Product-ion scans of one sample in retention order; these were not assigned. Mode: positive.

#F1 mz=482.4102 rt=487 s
122.1011: 18
206.1224: 11
339.2303: 10
383.3030: 11
436.4036: 28
444.3633: 12
451.3687: 10
462.3793: 14
464.3990: 326
465.3998: 150
466.4096: 18
479.3470: 15
480.4007: 42
482.4099: 999

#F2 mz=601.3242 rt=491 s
179.0727: 141
259.0403: 169
315.1038: 408
316.1078: 59
443.1910: 45
471.1847: 99
499.2541: 111
500.2573: 32
501.2690: 51
527.2490: 170
528.2536: 58
545.2601: 163
546.2654: 55
601.3237: 999

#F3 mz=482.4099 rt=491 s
425.2243: 15
436.4028: 19
464.3983: 402
465.4018: 154
466.4059: 18
480.3944: 30
482.4099: 999

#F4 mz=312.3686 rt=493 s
81.0725: 18
105.0365: 107
107.0843: 13
149.0631: 245
150.0640: 15
312.3693: 999

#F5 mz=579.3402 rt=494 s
152.9971: 64
162.9832: 92
180.9937: 474
199.0050: 88
216.9946: 95
219.0102: 73
235.0053: 369
237.0571: 60
244.9901: 202
263.0008: 999
264.0059: 117
319.0648: 136
393.1388: 65
449.2010: 72

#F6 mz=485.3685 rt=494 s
436.3989: 35
464.3987: 521
465.3998: 227
466.4025: 54
482.2965: 59
482.4085: 999
483.3246: 73
483.4083: 749
485.3673: 767

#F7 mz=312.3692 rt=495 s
105.0365: 76
149.0141: 14
149.0632: 300
312.3694: 999

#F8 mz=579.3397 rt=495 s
152.9995: 85
162.9829: 78
180.9939: 506
199.0040: 92
216.9954: 79
219.0085: 115
235.0052: 307
237.0572: 62
244.9893: 185
263.0002: 999
264.0056: 77
319.0650: 151
449.2024: 60
577.4131: 59

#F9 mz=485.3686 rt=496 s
152.0780: 24
154.0890: 42
464.3383: 23
464.3966: 379
465.4022: 207
466.4002: 35
482.2735: 26
482.3121: 23
482.4078: 707
483.4073: 683
483.4734: 38
485.3684: 999

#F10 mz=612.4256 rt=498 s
117.0926: 20
175.1352: 8
269.1440: 11
279.2362: 8
315.1021: 9
386.3843: 15
412.3884: 7
525.4478: 11
597.4645: 11
609.4226: 47
609.9170: 18
610.4260: 29
610.4900: 15
612.4249: 999

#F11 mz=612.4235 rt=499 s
117.0937: 17
175.1354: 7
315.1045: 10
371.2486: 7
389.2572: 7
412.3991: 5
596.5203: 6
609.3448: 7
609.4197: 23
609.9164: 7
610.4230: 14
610.4922: 7
610.5243: 6
612.4252: 999

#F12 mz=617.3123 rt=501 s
179.0706: 140
259.0405: 115
269.1413: 265
315.1015: 343
386.3853: 102
389.1759: 102
540.0103: 154
561.2510: 103
613.4265: 91
613.9285: 456
614.4433: 226
614.5280: 137
615.4672: 947
617.3152: 999

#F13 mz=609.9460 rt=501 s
117.0935: 412
175.1360: 486
180.9928: 278
331.2182: 332
337.1126: 349
389.2595: 277
447.3014: 242
505.3393: 296
563.3826: 280
606.4017: 296
607.3310: 247
607.4158: 999
607.5182: 300
608.4214: 688

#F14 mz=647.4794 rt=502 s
337.1103: 520
337.2782: 26
338.1153: 72
386.3878: 39
519.2644: 75
612.4267: 62
612.9194: 29
613.4296: 29
644.5347: 45
645.3470: 30
645.4335: 68
645.4598: 71
645.5342: 27
647.4800: 999

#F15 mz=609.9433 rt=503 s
117.0931: 325
175.1342: 213
233.1780: 175
331.2169: 247
371.2501: 174
389.2572: 272
447.2974: 289
505.3406: 221
563.3874: 250
606.4020: 648
606.4723: 210
606.9080: 682
607.4163: 999
608.4232: 482

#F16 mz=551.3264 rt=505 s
331.2174: 36
449.2585: 102
451.2730: 82
477.2523: 91
478.2581: 31
495.2608: 58
508.4221: 31
532.4957: 67
548.3740: 33
548.4528: 79
549.3099: 92
549.3835: 45
549.4603: 71
551.3265: 999

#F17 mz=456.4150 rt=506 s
85.0296: 571
95.0856: 35
107.0836: 35
109.1042: 54
135.1168: 40
144.1038: 112
219.2125: 44
397.3362: 145
398.3422: 80
439.3587: 33
453.3865: 128
454.3365: 37
454.4102: 238
456.4127: 999

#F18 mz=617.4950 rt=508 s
186.1142: 77
214.1095: 78
232.1207: 135
386.3826: 999
387.3860: 332
414.4126: 110
488.4151: 89
500.4181: 87
527.4631: 562
528.4656: 258
540.0128: 87
614.4384: 226
615.4626: 270
617.4949: 679

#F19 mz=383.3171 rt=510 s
95.0852: 65
107.0869: 54
121.0990: 56
123.1176: 71
135.1016: 40
135.1186: 53
149.1364: 96
163.1502: 54
203.1841: 39
339.2261: 118
366.3897: 56
368.3921: 70
383.3185: 999

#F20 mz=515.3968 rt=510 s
128.0724: 26
128.1066: 30
128.1459: 20
135.1162: 36
145.1352: 105
452.4250: 22
453.4219: 21
470.4385: 38
471.4496: 21
512.4497: 312
513.3123: 30
513.3635: 114
513.4548: 110
515.3976: 999

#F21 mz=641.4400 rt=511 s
117.0931: 20
175.1356: 13
330.2548: 9
331.2617: 13
386.3817: 11
389.2526: 11
412.3975: 26
553.4789: 13
621.4456: 10
638.4552: 22
638.5231: 44
639.4652: 41
639.5266: 20
641.4420: 999

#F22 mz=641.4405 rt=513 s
117.0912: 15
175.1346: 13
186.1277: 6
330.2586: 11
337.1113: 6
389.2507: 8
412.4001: 12
553.4751: 10
563.3822: 7
638.4384: 12
638.5245: 31
639.4651: 19
639.5204: 11
641.4404: 999

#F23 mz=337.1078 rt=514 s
335.1862: 151
337.1090: 999

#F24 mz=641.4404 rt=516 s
117.0918: 7
175.1343: 6
331.2144: 6
389.2557: 8
447.2966: 10
505.3391: 8
563.3831: 6
571.4020: 8
621.4246: 6
638.4457: 6
638.5234: 18
639.4561: 10
641.4406: 999

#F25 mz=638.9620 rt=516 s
117.0924: 426
175.1345: 311
313.2008: 238
330.2562: 999
389.2554: 240
447.2960: 227
505.3365: 232
563.3809: 219
571.4059: 420
635.4152: 460
635.4871: 251
636.4359: 251
636.4993: 362
637.4453: 666

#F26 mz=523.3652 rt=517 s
70.0656: 115
112.0873: 171
350.3796: 108
368.3872: 29
414.4136: 90
415.4264: 48
506.4328: 26
508.4556: 43
520.4173: 95
520.4923: 673
521.3494: 673
521.4364: 76
521.4949: 435
523.3639: 999

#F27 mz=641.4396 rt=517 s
117.0917: 10
175.1366: 6
233.1778: 6
331.2586: 6
389.2549: 10
447.2988: 8
505.3383: 8
563.3833: 7
571.4119: 7
638.4633: 7
638.5220: 26
639.4699: 14
639.5159: 8
641.4396: 999

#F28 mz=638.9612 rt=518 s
117.0923: 270
330.2554: 999
331.2600: 269
389.2559: 332
447.2978: 372
505.3412: 335
563.3768: 228
571.4023: 347
621.4208: 244
635.4142: 758
635.4942: 280
636.4227: 511
636.5114: 434
637.4468: 616

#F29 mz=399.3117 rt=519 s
109.1027: 141
122.1012: 44
135.1193: 47
177.1639: 44
322.3155: 120
352.3177: 68
397.3277: 75
399.3118: 999

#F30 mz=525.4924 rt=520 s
70.0659: 176
112.0880: 525
142.1608: 97
350.3784: 87
386.3833: 60
414.4116: 333
415.4175: 80
506.4306: 76
508.4528: 130
509.4535: 65
522.4332: 999
523.3655: 250
523.4377: 624
525.4896: 331

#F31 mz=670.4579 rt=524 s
117.0916: 6
175.1325: 9
186.1251: 6
233.1751: 7
313.2023: 7
389.2481: 11
447.2939: 6
505.3319: 7
621.4199: 6
667.4578: 12
667.5128: 14
668.4512: 9
668.5094: 13
670.4584: 999

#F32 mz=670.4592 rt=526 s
117.0895: 7
175.1347: 8
389.2541: 6
447.2929: 6
505.3404: 7
563.3729: 6
667.4470: 7
667.5130: 8
668.5136: 7
670.4594: 999

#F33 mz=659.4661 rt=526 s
117.0914: 975
157.1048: 320
175.1336: 661
305.1563: 306
313.1954: 401
389.2519: 806
447.2898: 999
505.3390: 663
522.4907: 347
563.3774: 450
621.4249: 519
656.4399: 557
656.5490: 388
657.4799: 941

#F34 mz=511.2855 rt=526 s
85.0282: 42
110.0980: 72
135.1165: 34
142.9391: 999
144.9340: 36
160.9491: 39
490.4091: 43
492.4260: 42
508.4283: 136
508.5930: 47
509.3469: 32
509.4236: 103
511.2899: 34

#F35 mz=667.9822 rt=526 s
117.0922: 200
175.1351: 142
331.2090: 110
386.3791: 114
389.2519: 153
447.2920: 150
505.3372: 111
524.5062: 999
525.5084: 525
526.5132: 117
664.5964: 338
665.4455: 167
665.4870: 152
665.6007: 186

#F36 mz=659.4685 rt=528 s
117.0920: 981
157.1061: 350
175.1329: 690
233.1741: 409
313.2007: 654
331.2096: 390
389.2513: 999
447.2958: 800
505.3395: 580
563.3819: 541
621.4236: 492
657.4341: 341
657.4958: 557
659.4684: 396

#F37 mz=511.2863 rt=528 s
110.0955: 33
142.9395: 999
144.9344: 41
160.9505: 34
508.3714: 34
508.4406: 116
509.4007: 86
509.4409: 70

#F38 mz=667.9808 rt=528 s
117.0916: 254
175.1336: 217
312.2916: 138
313.2018: 127
389.2535: 258
447.2965: 245
505.3360: 159
524.5070: 999
525.5093: 442
563.3835: 192
621.4178: 146
664.5962: 277
665.4952: 145
665.5948: 133

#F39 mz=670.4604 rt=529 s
117.0907: 9
175.1341: 7
389.2555: 9
447.2962: 9
505.3407: 8
563.3829: 7
621.4202: 6
670.4608: 999

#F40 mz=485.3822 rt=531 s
109.0643: 48
149.1347: 47
464.4181: 82
465.4104: 57
466.4363: 41
482.4330: 198
483.3413: 122
483.3835: 174
483.4387: 198
485.3821: 999

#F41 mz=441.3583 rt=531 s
179.0659: 35
315.1011: 25
438.3414: 76
438.4076: 633
438.5090: 32
439.3648: 39
439.4171: 281
441.3569: 999

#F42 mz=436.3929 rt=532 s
150.1305: 8
162.1295: 11
434.3772: 12
436.3934: 999

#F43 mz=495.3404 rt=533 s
155.0081: 45
459.3213: 91
474.4079: 51
492.4152: 52
492.4551: 163
493.3524: 56
493.4542: 129
495.3420: 999

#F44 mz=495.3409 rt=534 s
459.3221: 189
474.4076: 35
492.4543: 173
493.2309: 29
493.3466: 116
493.4026: 67
493.4578: 85
495.3405: 999

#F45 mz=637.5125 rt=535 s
164.9202: 35
222.8772: 37
279.2309: 38
330.2532: 635
331.2568: 166
573.4114: 54
633.9169: 431
634.4201: 471
634.5365: 44
634.7265: 68
634.9267: 115
635.0699: 107
635.4288: 229
637.5141: 999

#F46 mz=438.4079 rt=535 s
162.1278: 13
436.3927: 326
438.4081: 999

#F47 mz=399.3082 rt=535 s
81.0707: 57
95.0851: 132
109.1016: 102
121.1017: 119
135.1181: 132
149.1339: 155
151.1451: 68
163.1485: 62
217.1981: 54
245.2297: 50
371.3636: 88
385.3841: 75
397.3161: 54
399.3074: 999

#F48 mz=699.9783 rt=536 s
117.0911: 12
175.1359: 15
311.2917: 17
389.2462: 9
505.3315: 10
563.3810: 8
621.4160: 10
696.4376: 18
696.5497: 9
696.7672: 11
697.4607: 27
697.9632: 14
698.4749: 25
699.9771: 999

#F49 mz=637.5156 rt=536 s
164.9221: 67
222.8794: 45
273.1816: 58
330.2524: 609
331.2513: 102
633.9195: 281
634.4220: 333
634.5189: 65
634.7318: 105
634.9203: 122
635.0745: 109
635.4163: 227
635.4910: 114
637.5134: 999

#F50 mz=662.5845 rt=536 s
164.9192: 19
337.1053: 8
365.1342: 8
524.5020: 56
525.5059: 18
597.4058: 9
659.0814: 17
659.4699: 158
659.7671: 27
660.0979: 21
660.2188: 9
660.4708: 76
660.5707: 108
662.5837: 999

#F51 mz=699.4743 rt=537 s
117.0910: 10
175.1341: 7
186.1232: 6
311.2945: 6
389.2460: 8
447.2913: 9
505.3326: 8
621.4205: 7
679.4660: 6
696.4428: 7
696.5853: 6
697.4479: 7
697.9658: 6
699.4733: 999

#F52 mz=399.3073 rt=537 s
86.0929: 57
95.0837: 78
109.1026: 114
121.1005: 83
123.1183: 74
135.1182: 102
147.1157: 52
149.1347: 116
163.1468: 110
175.1119: 53
371.3635: 107
383.3290: 71
385.3805: 55
399.3069: 999

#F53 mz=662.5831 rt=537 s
164.9194: 13
524.5024: 46
525.5010: 15
592.4850: 12
593.4985: 10
597.4054: 11
659.0730: 15
659.4681: 172
659.5575: 22
659.7621: 25
660.0994: 26
660.4677: 61
660.5641: 90
662.5829: 999

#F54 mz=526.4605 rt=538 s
70.0649: 38
112.0861: 74
488.4214: 92
506.4333: 335
507.4340: 129
508.4431: 48
523.3963: 70
524.3623: 51
524.4431: 999
526.4584: 380

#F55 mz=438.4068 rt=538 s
150.1272: 14
162.1275: 13
436.3918: 210
438.4069: 999

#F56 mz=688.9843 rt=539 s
117.0903: 871
175.1331: 601
313.1981: 460
331.2077: 407
389.2482: 843
414.4052: 680
447.2903: 999
505.3336: 874
563.3708: 453
621.4148: 522
679.4537: 532
686.4481: 520
686.5400: 400
687.4756: 888

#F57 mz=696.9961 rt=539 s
117.0892: 507
175.1331: 435
389.2500: 428
447.2921: 405
505.3398: 402
563.3741: 340
621.4161: 285
679.4538: 340
693.4534: 999
693.5170: 305
694.4581: 921
694.5267: 236
694.5746: 331
695.4688: 701

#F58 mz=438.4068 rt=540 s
150.1274: 11
162.1278: 13
436.3909: 159
438.4067: 999

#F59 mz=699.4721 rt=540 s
117.0906: 10
175.1321: 11
186.1244: 5
233.1741: 6
313.1966: 5
389.2484: 9
447.2914: 13
505.3301: 8
563.3717: 7
621.4127: 6
679.4521: 6
699.4723: 999

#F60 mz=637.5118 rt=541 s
164.9202: 43
273.1834: 43
329.2405: 36
330.2517: 641
331.2560: 159
634.4340: 83
634.4734: 72
634.5366: 46
634.7359: 74
635.0708: 84
635.4401: 237
635.4942: 135
635.7314: 38
637.5126: 999

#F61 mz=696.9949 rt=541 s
117.0904: 454
175.1314: 411
186.1237: 204
233.1746: 177
389.2491: 391
447.2886: 399
505.3331: 467
558.4810: 180
563.3726: 362
621.4156: 255
679.4563: 255
693.4494: 999
694.4541: 786
695.4703: 371

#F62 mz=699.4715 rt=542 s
117.0910: 12
157.1027: 5
175.1311: 7
313.1972: 6
389.2491: 11
447.2897: 13
505.3303: 11
558.4805: 6
563.3727: 10
621.4086: 7
679.4561: 7
696.4571: 6
697.4750: 5
699.4714: 999

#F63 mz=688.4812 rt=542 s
117.0898: 683
157.1033: 321
175.1319: 804
313.1984: 326
331.2065: 419
389.2479: 830
447.2867: 999
505.3312: 888
563.3715: 570
621.4169: 352
679.4489: 456
685.5020: 399
686.4504: 291
686.5223: 340

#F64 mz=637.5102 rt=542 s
164.9190: 45
273.1821: 32
329.2406: 35
330.2520: 596
331.2550: 146
333.1180: 53
334.1211: 55
345.1156: 21
359.2149: 34
494.4913: 63
634.4304: 45
635.0718: 35
635.4400: 190
637.5115: 999

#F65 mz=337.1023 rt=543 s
298.3110: 13
335.1829: 100
337.1023: 999

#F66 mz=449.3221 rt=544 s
165.0921: 63
436.3956: 80
446.2220: 74
447.2308: 99
447.3206: 999
449.3222: 579

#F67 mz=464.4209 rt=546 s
461.3801: 35
462.4045: 372
464.4215: 999

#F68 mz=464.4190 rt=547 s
461.3871: 44
462.4048: 239
464.4198: 999

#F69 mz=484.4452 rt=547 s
109.1002: 34
463.4109: 96
464.4153: 52
466.4383: 42
467.4238: 78
481.3669: 56
481.4165: 117
482.4232: 162
484.4475: 999

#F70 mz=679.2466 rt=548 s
337.1010: 475
338.1020: 93
365.1333: 999
366.1373: 208
367.1371: 41
536.5134: 38
538.5149: 414
539.5184: 126
676.5160: 70
676.5932: 83
677.3683: 46
677.4410: 207
677.5049: 53
677.5971: 72

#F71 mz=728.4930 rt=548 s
117.0892: 12
175.1323: 13
389.2470: 17
505.3253: 9
563.3721: 12
724.9631: 56
725.4862: 149
725.7327: 9
725.8232: 158
725.9666: 20
726.1571: 94
726.4921: 61
726.8251: 21
728.4914: 999

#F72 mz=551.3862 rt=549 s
133.1024: 35
142.9370: 999
144.9328: 52
160.9472: 75
175.1488: 31
297.2019: 32
511.2829: 34
532.4816: 150
533.4899: 50
548.3903: 33
548.4432: 147
549.3705: 488
549.5150: 46
551.3841: 335

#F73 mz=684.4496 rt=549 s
338.1035: 18
365.1343: 27
366.1375: 35
367.1380: 34
540.5142: 21
661.4481: 38
661.9431: 38
680.9379: 98
681.4393: 60
681.5064: 33
682.4440: 24
682.5128: 33
682.6013: 17
684.4473: 999

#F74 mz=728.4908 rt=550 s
117.0898: 8
389.2475: 7
447.2904: 9
505.3308: 14
563.3698: 11
621.4154: 7
679.4540: 9
724.9641: 16
725.4893: 66
725.8255: 74
726.1592: 53
726.4908: 30
726.8339: 13
728.4909: 999

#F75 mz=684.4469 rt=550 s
337.1059: 21
338.1062: 17
366.1368: 27
367.1391: 43
661.4482: 67
661.9409: 56
662.4517: 18
680.9343: 87
681.4318: 61
681.4966: 40
681.5486: 21
682.4398: 18
682.5932: 17
684.4473: 999

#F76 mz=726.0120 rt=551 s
117.0887: 305
175.1298: 189
233.1730: 241
389.2484: 275
447.2897: 500
505.3282: 373
563.3713: 211
593.3227: 219
621.3141: 278
621.4155: 287
679.4468: 247
723.3821: 451
724.3870: 215
724.4620: 999

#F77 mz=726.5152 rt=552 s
117.0896: 538
175.1324: 451
233.1731: 278
389.2483: 614
447.2892: 678
448.2923: 280
505.3268: 697
563.3712: 627
621.4118: 536
679.4512: 357
723.3827: 584
724.3828: 297
724.4604: 999
724.9614: 700

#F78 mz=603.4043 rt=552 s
261.1070: 36
365.1295: 49
600.4571: 85
600.7141: 33
601.0534: 46
601.3324: 24
601.3973: 101
601.4705: 102
603.4034: 999

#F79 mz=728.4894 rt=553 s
117.0895: 8
389.2466: 8
447.2860: 10
505.3298: 9
563.3708: 7
621.4109: 7
679.4477: 6
725.4893: 35
725.8238: 38
726.1567: 25
726.4935: 14
726.8276: 6
728.4891: 999

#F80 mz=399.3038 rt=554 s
81.0686: 49
160.1159: 44
337.1031: 39
397.2869: 62
399.3030: 999

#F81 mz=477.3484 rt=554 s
460.3865: 20
462.4051: 551
463.4088: 160
474.4033: 25
475.2745: 19
475.3140: 24
475.3990: 162
477.3479: 999

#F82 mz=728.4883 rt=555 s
117.0887: 7
175.1308: 6
389.2445: 8
447.2869: 9
505.3273: 9
563.3679: 7
621.4100: 6
679.4493: 5
725.4873: 37
725.8221: 44
726.1556: 31
726.4908: 17
726.8229: 6
728.4882: 999

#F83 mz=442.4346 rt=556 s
72.0798: 34
95.0835: 17
109.1004: 23
123.1153: 16
135.1161: 14
149.1314: 20
163.1465: 15
439.4063: 390
440.4110: 128
442.4344: 999

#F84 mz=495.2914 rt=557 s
226.9497: 8
474.4002: 14
476.4101: 13
477.4113: 20
478.4124: 15
492.3723: 22
492.4475: 105
492.5454: 9
493.2571: 7
493.3374: 15
493.3705: 21
493.4506: 78
493.6623: 7
495.2928: 999

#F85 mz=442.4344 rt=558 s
72.0798: 45
81.0686: 10
83.0843: 10
95.0840: 24
109.0989: 23
123.1131: 13
135.1146: 17
149.1311: 20
163.1456: 21
203.1756: 10
371.3626: 16
439.4065: 291
440.4108: 86
442.4343: 999

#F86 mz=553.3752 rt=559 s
142.9370: 520
144.9331: 21
160.9466: 31
511.2748: 16
532.4785: 16
550.4598: 35
550.4824: 30
551.4534: 32
553.3740: 999

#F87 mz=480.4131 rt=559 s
462.4023: 999
463.4049: 393
464.4110: 53
477.3501: 38
480.4117: 563

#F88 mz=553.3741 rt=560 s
142.9364: 584
144.9318: 24
160.9458: 21
550.4814: 45
551.4217: 23
551.4619: 22
553.3732: 999

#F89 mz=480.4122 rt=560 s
462.4024: 999
463.4052: 349
464.4082: 53
480.4130: 607

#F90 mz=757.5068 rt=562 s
117.0897: 9
157.1021: 5
175.1304: 8
233.1700: 6
331.2037: 5
389.2460: 7
447.2834: 10
505.3298: 8
563.3676: 8
621.4082: 6
754.4902: 9
755.4958: 7
755.5458: 6
757.5065: 999

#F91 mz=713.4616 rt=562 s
142.9371: 25
164.9181: 104
232.9039: 74
346.2652: 13
572.4897: 39
590.4998: 13
670.4626: 32
671.4676: 15
690.4600: 32
690.9655: 25
710.4076: 14
710.4747: 16
711.5196: 18
713.4623: 999

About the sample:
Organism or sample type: Homo sapiens
Acquired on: impact
Material: feces
Method: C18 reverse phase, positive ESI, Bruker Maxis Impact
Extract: methanol-water (1:1)
Clinical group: type 1 diabetes
Study: SEED Grants - - Fecal
Repository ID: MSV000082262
